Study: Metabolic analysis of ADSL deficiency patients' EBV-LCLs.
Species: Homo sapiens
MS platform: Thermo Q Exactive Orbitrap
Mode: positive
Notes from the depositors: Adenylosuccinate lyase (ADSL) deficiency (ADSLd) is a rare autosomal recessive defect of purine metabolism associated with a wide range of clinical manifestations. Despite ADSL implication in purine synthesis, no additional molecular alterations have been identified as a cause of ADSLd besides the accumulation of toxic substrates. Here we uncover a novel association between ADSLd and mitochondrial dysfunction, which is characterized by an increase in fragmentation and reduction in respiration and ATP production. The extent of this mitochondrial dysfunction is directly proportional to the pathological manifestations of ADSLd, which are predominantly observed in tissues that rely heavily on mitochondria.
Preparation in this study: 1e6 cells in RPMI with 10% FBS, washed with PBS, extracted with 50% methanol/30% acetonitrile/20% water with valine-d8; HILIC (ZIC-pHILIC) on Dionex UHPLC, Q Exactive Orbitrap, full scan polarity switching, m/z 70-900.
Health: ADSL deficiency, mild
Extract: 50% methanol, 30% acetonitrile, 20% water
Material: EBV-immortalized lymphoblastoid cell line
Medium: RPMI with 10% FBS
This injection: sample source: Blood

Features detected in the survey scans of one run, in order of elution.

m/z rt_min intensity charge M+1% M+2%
98.984 11.72 3.5e5 - - -
405.009 11.72 3.1e5 - - -
674.034 11.72 2.7e5 - - -
157.097 11.72 2.5e5 - - -
106.086 11.72 1.7e5 - - -
114.066 11.72 1.5e5 - - -
139.050 11.72 1.5e5 - - -
250.093 11.72 1.5e5 - - -
187.080 11.72 1.3e5 - - -
131.082 11.72 1.3e5 - - -
237.076 11.72 1.0e5 - - -
426.991 11.72 9.4e4 - - -
155.082 11.72 9.3e4 - - -
155.107 11.72 8.5e4 - - -
87.044 11.72 8.5e4 - - -
95.024 11.72 8.4e4 - - -
183.110 11.74 4.5e5 - - -
234.067 11.74 1.5e5 - - -
209.069 11.74 1.3e5 - - -
468.389 11.74 1.2e5 - - -
234.025 11.74 1.1e5 - - -
178.107 11.74 9.4e4 - - -
646.035 11.74 8.9e4 - - -
270.181 11.76 1.0e5 - - -
98.060 11.76 8.6e4 - - -
161.129 11.78 2.7e5 - - -
424.363 11.78 1.5e5 - - -
242.158 11.78 9.5e4 - - -
324.059 11.80 3.9e5 - - -
615.154 11.80 2.9e5 - - -
268.893 11.80 1.5e5 - - -
162.929 11.80 1.0e5 - - -
234.918 11.82 3.4e5 - - -
202.922 11.82 3.2e5 - - -
274.092 11.82 1.8e5 - - -
274.910 11.82 1.7e5 - - -
292.103 11.82 1.5e5 - - -
228.084 11.82 1.5e5 - - -
182.081 11.82 1.0e5 - - -
153.091 11.82 1.0e5 - - -
198.185 11.82 9.6e4 - - -
186.944 11.82 9.1e4 - - -
318.900 11.82 8.4e4 - - -
168.946 11.84 3.1e5 - - -
203.956 11.84 1.6e5 - - -
157.029 11.84 1.4e5 - - -
144.928 11.84 1.2e5 - - -
271.166 11.84 1.1e5 - - -
127.087 11.87 1.9e5 - - -
309.204 11.87 1.5e5 - - -
349.054 11.89 6.5e5 1 12 -
160.181 11.89 1.4e5 - - -
137.046 11.91 3.2e5 - - -
207.972 11.91 3.1e5 - - -
332.185 11.91 2.0e5 - - -
137.984 11.91 1.7e5 - - -
89.071 11.91 1.5e5 - - -
247.965 11.91 1.3e5 - - -
371.036 11.91 1.3e5 - - -
237.170 11.91 1.0e5 - - -
339.621 11.91 9.3e4 - - -
185.990 11.93 4.1e5 - - -
87.092 11.93 1.5e5 - - -
226.068 11.93 1.4e5 - - -
348.990 11.93 1.2e5 - - -
350.987 11.93 9.4e4 - - -
360.047 11.93 8.7e4 - - -
261.121 11.95 4.7e5 - - -
145.134 11.95 2.0e5 - - -
305.949 11.95 1.5e5 - - -
295.150 11.95 1.1e5 - - -
239.089 11.95 1.1e5 - - -
117.091 11.95 8.7e4 - - -
158.118 11.95 8.5e4 - - -
164.008 11.97 5.1e5 - - -
335.074 11.97 3.7e5 - - -
164.930 11.97 2.9e5 - - -
218.125 11.97 2.8e5 - - -
205.035 11.97 1.9e5 - - -
220.004 11.97 1.2e5 - - -
212.086 11.99 4.0e5 - - -
559.158 11.99 2.3e5 - - -
171.076 11.99 2.3e5 - - -
283.967 11.99 1.9e5 - - -
74.060 11.99 9.8e4 - - -
348.070 12.01 8.5e5 1 14 -
212.087 12.01 4.1e5 - - -
212.106 12.01 4.0e5 - - -
126.055 12.01 3.0e5 - - -
202.180 12.01 2.1e5 - - -
215.094 12.01 2.0e5 - - -
156.138 12.01 1.6e5 - - -
117.066 12.01 1.4e5 - - -
212.181 12.01 1.2e5 - - -
168.066 12.01 1.1e5 - - -
213.123 12.01 1.1e5 - - -
184.067 12.01 1.1e5 - - -
133.061 12.01 1.1e5 - - -
232.118 12.01 1.0e5 - - -
188.128 12.01 8.7e4 - - -
128.107 12.01 8.3e4 - - -
143.030 12.01 8.3e4 - - -
639.124 12.04 5.9e5 1 27 -
195.123 12.04 3.6e5 - - -
132.066 12.04 2.6e5 - - -
506.014 12.04 1.5e5 - - -
218.102 12.04 1.3e5 - - -
293.098 12.04 1.3e5 - - -
236.149 12.04 1.2e5 - - -
174.076 12.04 1.1e5 - - -
138.091 12.04 8.9e4 - - -
212.012 12.04 8.5e4 - - -
148.060 12.06 1.1e6 - - -
450.019 12.06 4.8e5 1 12 -
167.082 12.06 1.4e5 - - -
84.044 12.06 1.3e5 - - -
205.108 12.06 9.7e4 - - -
246.133 12.06 9.6e4 - - -
324.059 12.08 5.9e5 1 13 -
288.253 12.10 8.3e4 - - -
176.962 12.12 2.9e5 - - -
205.082 12.12 1.2e5 - - -
101.107 12.12 8.8e4 - - -
98.984 12.14 5.3e5 - - -
247.094 12.14 2.6e5 - - -
373.911 12.14 2.6e5 - - -
256.928 12.14 2.0e5 - - -
357.934 12.14 9.3e4 - - -
316.961 12.16 2.6e5 - - -
203.007 12.16 1.7e5 - - -
243.026 12.18 1.2e5 - - -
300.984 12.18 9.7e4 - - -
184.048 12.20 2.2e5 - - -
353.921 12.20 1.6e5 - - -
438.842 12.22 6.5e5 - - -
336.894 12.22 3.5e5 - - -
358.876 12.22 2.5e5 - - -
433.887 12.22 2.5e5 - - -
171.110 12.22 8.9e4 - - -
196.961 12.22 8.8e4 - - -
414.884 12.25 1.0e5 - - -
116.011 12.27 1.1e5 - - -
447.068 12.29 8.9e5 1 14 -
260.011 12.29 2.6e5 - - -
175.083 12.29 1.2e5 - - -
188.958 12.29 1.1e5 - - -
766.620 12.31 1.1e5 - - -
416.860 12.33 4.2e5 - - -
279.686 12.33 1.3e5 - - -
452.843 12.33 1.0e5 - - -
482.806 12.33 9.9e4 - - -
528.839 12.33 9.6e4 - - -
460.824 12.35 3.2e5 - - -
191.066 12.35 1.6e5 - - -
275.934 12.35 1.5e5 - - -
414.897 12.35 1.3e5 - - -
104.093 12.35 1.3e5 - - -
766.546 12.37 1.1e5 - - -
100.039 12.39 1.2e5 - - -
190.957 12.39 1.0e5 - - -
280.164 12.39 9.9e4 - - -
436.879 12.41 1.4e5 - - -
823.928 12.43 2.5e5 - - -
430.862 12.43 2.4e5 - - -
185.092 12.43 1.3e5 - - -
218.943 12.43 1.1e5 - - -
236.995 12.43 1.1e5 - - -
218.984 12.45 5.6e5 - - -
132.115 12.45 9.6e4 - - -
148.080 12.45 9.1e4 - - -
141.091 12.45 8.4e4 - - -
116.107 12.45 8.3e4 - - -
766.777 12.48 1.9e5 - - -
766.853 12.48 1.6e5 - - -
112.076 12.48 9.4e4 - - -
231.134 12.48 8.5e4 - - -
618.199 12.50 1.1e6 - - -
422.036 12.50 1.1e6 - - -
405.009 12.50 9.2e5 1 12 -
104.096 12.50 5.7e5 - - -
589.044 12.50 3.6e5 - - -
273.037 12.50 3.1e5 - - -
618.575 12.50 2.2e5 - - -
720.079 12.50 1.9e5 - - -
711.936 12.50 1.8e5 - - -
139.050 12.50 1.7e5 - - -
830.756 12.50 1.6e5 - - -
567.062 12.50 1.6e5 - - -
476.307 12.50 1.5e5 - - -
291.048 12.50 1.4e5 - - -
166.086 12.50 1.3e5 - - -
665.038 12.50 1.3e5 - - -
215.164 12.50 9.7e4 - - -
313.030 12.50 9.4e4 - - -
254.139 12.50 8.9e4 - - -
706.654 12.52 2.9e5 - - -
250.988 12.52 1.8e5 - - -
228.123 12.52 1.6e5 - - -
824.096 12.52 1.4e5 - - -
218.102 12.52 1.3e5 - - -
